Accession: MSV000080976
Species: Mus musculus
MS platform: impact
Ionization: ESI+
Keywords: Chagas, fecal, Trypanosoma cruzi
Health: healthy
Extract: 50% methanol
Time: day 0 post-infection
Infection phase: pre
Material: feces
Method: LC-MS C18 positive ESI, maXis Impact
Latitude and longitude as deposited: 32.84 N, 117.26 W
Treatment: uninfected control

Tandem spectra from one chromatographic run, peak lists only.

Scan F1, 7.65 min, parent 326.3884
184.2137:15 186.2263:100

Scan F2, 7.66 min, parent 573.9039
81.0773:31 87.0482:46 89.0650:29 95.0935:28 103.0421:43 117.0951:99 123.1201:30 133.0886:40 175.1359:58 276.0645:31 313.2720:34 375.2042:40 433.2418:100 491.2874:34 547.3624:92 571.3792:30

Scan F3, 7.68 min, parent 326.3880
186.2252:100 187.2298:21

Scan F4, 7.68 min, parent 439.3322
81.0736:7 95.0906:8 105.0745:15 109.1052:13 119.0899:9 121.1053:23 123.0485:20 123.1218:9 133.1059:22 135.1198:14 145.1067:8 147.1212:31 148.1249:8 149.0997:11 159.1230:13 161.1358:21 165.0953:100 166.0984:25 173.1360:9 175.1493:9 177.0951:17 187.1511:9 191.1105:10 203.1834:22 205.1251:25 217.1229:9 419.3571:13 421.3107:13

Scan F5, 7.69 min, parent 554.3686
117.0941:20 145.0916:98 175.1376:17 186.1255:20 201.1749:17 313.2805:100 389.2161:17 389.2543:20 447.2597:23 525.3561:39 525.8566:20

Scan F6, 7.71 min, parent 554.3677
117.0593:27 117.0941:27 131.0748:28 145.0891:67 175.1403:20 313.2010:20 313.2761:100 389.2481:18 447.2561:29 487.3162:18 525.3529:64 525.8464:27

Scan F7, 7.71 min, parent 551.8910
117.0971:67 131.0763:55 145.0887:36 175.1350:30 184.0780:53 313.2781:100 389.2548:29 525.3473:42

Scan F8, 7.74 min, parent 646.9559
103.0445:31 115.0813:24 117.0944:81 131.0752:100 133.0916:24 157.1294:25 175.1367:50 189.1176:32 279.2398:32 335.2611:39 469.3658:39 613.4047:81 613.9000:29 645.4474:34

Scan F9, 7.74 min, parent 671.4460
81.0380:16 87.0487:17 99.0840:19 103.0433:17 115.0834:16 117.0959:100 131.0748:37 157.1070:16 175.1379:59 233.1783:30 255.1568:17 291.2236:27 313.2016:16 331.2099:20 337.2358:30 391.1921:29 455.3488:24 565.3226:17 623.3554:25 635.4175:30 635.9156:33 642.4370:18

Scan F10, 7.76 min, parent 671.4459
81.0380:20 87.0485:21 99.0853:37 103.0435:48 115.0790:27 117.0947:100 131.0733:17 157.1085:28 157.1263:22 175.1371:62 187.1074:20 215.1448:18 233.1795:32 313.2001:27 333.1523:29 348.2893:75 389.2504:27 391.1971:25 447.2950:20 449.2346:29 455.3513:39 507.2796:43 565.3151:24 566.3257:20 623.3756:30 635.4246:18 642.4177:39 642.9318:26

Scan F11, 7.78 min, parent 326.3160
62.0676:21 67.0594:13 69.0758:31 79.0591:16 81.0758:35 83.0890:26 93.0742:38 95.0908:35 97.1051:26 107.0905:25 109.1056:26 111.1224:10 121.1044:53 123.1200:9 135.1208:49 149.1336:16 165.1709:11 186.2259:32 247.2423:17 308.2978:100 309.2823:65 310.2868:12

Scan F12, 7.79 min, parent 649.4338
99.0858:14 103.0444:34 115.0815:23 117.0956:100 131.0764:14 133.0899:15 157.1138:17 175.1379:84 186.1305:21 215.1486:19 233.1810:44 234.1825:17 313.2008:25 335.2612:22 347.1740:22 371.2448:18 405.2128:23 447.2994:19 463.2468:19 471.3852:33 521.2929:25 613.4077:14 620.4174:34 620.9100:14 637.3831:22 647.3416:19 647.4117:24 647.4515:17

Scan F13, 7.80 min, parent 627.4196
81.0362:16 87.0465:18 99.0840:33 103.0431:43 108.0913:28 117.0947:100 131.0736:20 157.1239:29 175.1373:71 233.1772:58 255.1597:18 313.1990:16 331.2101:19 343.1783:15 361.1855:29 371.2469:22 389.2576:28 419.2310:40 447.2936:28 477.2735:42 487.3399:16 505.3407:16 535.3071:37 545.3604:16 593.3475:50 594.3492:15 598.4021:46 598.9059:33

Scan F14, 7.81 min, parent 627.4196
81.0373:16 87.0502:15 99.0855:27 103.0437:31 108.0927:13 115.0802:15 117.0954:92 147.0725:29 157.1232:26 175.1363:100 205.1129:13 233.1759:37 291.2220:18 313.1998:28 348.2866:14 361.1841:37 371.2441:19 389.2533:21 419.2258:38 447.2887:13 477.2664:25 478.2699:14 505.3327:19 535.3114:38 591.8925:15 593.3557:33 598.4020:49 598.9039:25

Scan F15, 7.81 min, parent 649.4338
103.0444:27 115.0782:25 117.0959:100 118.1001:14 131.0754:15 157.1039:14 157.1263:24 165.1001:15 175.1367:63 233.1792:41 255.1592:26 313.2033:17 347.1666:33 371.2459:22 389.2480:33 405.2137:26 463.2511:30 471.3823:94 472.3854:14 521.2949:14 579.3330:21 580.3485:16 620.4069:22 620.9185:28 621.4180:16 637.3882:29 638.3843:15 647.4363:39

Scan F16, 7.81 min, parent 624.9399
87.0503:6 99.0853:5 103.0443:6 108.0901:5 117.0954:21 147.0723:3 157.1084:5 157.1255:7 165.0943:6 175.1365:14 205.1110:4 233.1799:8 313.1992:3 331.2156:4 361.1874:11 371.2400:4 389.2558:6 419.2308:10 477.2670:9 505.3367:4 535.3107:6 540.0020:11 593.3521:9 598.4012:6 598.8884:4 621.4161:4 622.0298:100 623.0368:22

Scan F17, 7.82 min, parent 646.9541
87.0501:13 99.0834:13 103.0439:28 115.0823:14 117.0947:59 118.0986:9 157.1064:12 157.1265:11 165.0933:22 175.1362:24 176.1398:10 233.1827:17 313.2014:15 347.1708:11 389.2466:9 405.2094:20 463.2545:22 471.3824:100 472.3871:33 521.2873:20 579.3364:22 620.4119:14 620.9083:10 637.3747:16 643.4230:39 643.9296:23 644.4238:13 645.4111:21

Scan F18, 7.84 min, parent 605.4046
87.0488:10 103.0443:7 117.0958:26 157.1267:4 165.0951:100 166.0986:17 175.1372:12 197.1165:4 233.1744:6 265.0506:11 313.2063:5 339.2957:6 371.2441:5 375.1992:12 389.2649:5 431.3936:7 433.2398:10 459.2458:6 471.3401:5 486.2605:6 487.3182:5 491.2822:9 549.3266:6 576.3861:12 576.8941:5 603.2939:4 603.3304:7 603.4082:7

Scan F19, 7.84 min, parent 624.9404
87.0492:5 103.0443:11 115.0805:3 117.0943:13 147.0696:4 157.1036:4 175.1358:15 233.1777:5 313.2044:4 361.1858:4 371.2493:4 393.9727:4 419.2369:7 477.2653:5 477.9930:4 478.2685:4 540.0048:13 558.0161:8 593.3525:4 594.3574:4 598.4048:7 598.9095:4 621.4153:8 621.9193:5 621.9635:9 622.0281:100 623.0320:19 623.3627:4

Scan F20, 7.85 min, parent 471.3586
121.1075:29 135.1230:32 145.1056:22 149.1349:22 161.1410:19 165.0981:39 205.1283:26 321.2785:100

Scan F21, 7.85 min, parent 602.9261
99.0857:39 103.0436:31 115.0802:17 117.0951:69 151.0762:21 157.1277:15 161.0850:17 165.0946:100 175.1365:53 186.1286:22 233.1807:29 265.0445:20 299.1445:20 313.2004:19 375.1993:24 431.3911:23 433.2375:17 459.2496:21 471.3398:14 491.2813:20 492.2865:14 549.3240:19 576.3846:32 576.8904:25 599.3929:19 599.9067:23 601.3860:15

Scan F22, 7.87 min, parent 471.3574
119.0916:32 151.0818:34 321.2775:100

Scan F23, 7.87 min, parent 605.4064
89.0629:12 99.0820:9 103.0442:10 115.0825:10 117.0965:41 165.0945:100 166.0991:15 175.1378:17 233.1766:10 265.0469:17 299.1454:11 313.1971:12 317.1588:13 331.2095:10 339.2930:16 371.2426:9 375.1984:18 389.2521:13 431.3899:13 433.2347:14 459.2543:25 471.3425:10 491.2749:16 576.3821:18 576.8914:10 603.3360:24 603.4136:14

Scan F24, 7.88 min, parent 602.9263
87.0489:36 99.0830:26 103.0460:32 117.0954:83 145.0937:33 165.0947:100 175.1375:31 265.0499:48 433.2424:24 459.2590:24 487.3209:24 491.2855:32 576.3865:31 599.4087:23 599.9134:30 601.3746:28

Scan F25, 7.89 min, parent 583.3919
115.0803:17 117.0964:21 145.0907:79 175.1354:42 313.2011:18 339.2934:100 389.2212:24 457.3442:21 505.3344:17 554.3812:20 554.8757:57

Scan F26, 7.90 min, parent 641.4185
115.0787:19 117.0960:23 131.0731:100 233.1756:18 605.3849:83 605.8890:85 606.3873:39 638.3901:31

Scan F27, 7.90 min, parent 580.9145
115.0800:20 117.0592:28 117.0957:32 131.0762:20 145.0897:91 157.1259:20 175.1358:31 233.1817:17 313.2040:17 339.2932:100 389.2178:34 447.2692:19 488.5803:17 505.2877:21 554.3779:21 563.3409:33 577.6999:17 579.4139:17

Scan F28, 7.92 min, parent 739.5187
86.1016:78 116.0752:44 117.0779:5 117.0958:12 120.0853:60 121.0892:5 175.1366:6 186.1301:5 233.1694:32 261.1622:17 263.1417:100 264.1428:16 336.2925:6 346.2762:17 347.2807:7 364.2863:13 365.2859:6 389.2610:6 426.2395:6 438.2850:5 459.3594:82 460.3630:32 477.3696:15 478.3704:4 624.4383:8 737.3829:5 737.4846:91 737.9863:75

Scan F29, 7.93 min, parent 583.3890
87.0487:20 99.0832:19 117.0567:23 131.0761:23 145.0890:100 175.1367:51 233.1738:28 331.1709:19 339.2894:64 340.2925:28 389.2278:48 447.2556:25 554.3711:73 554.8738:49 555.3835:30 563.3485:20 564.3737:21

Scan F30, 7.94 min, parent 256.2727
88.0806:63 102.0968:100 116.1104:24 130.1225:27
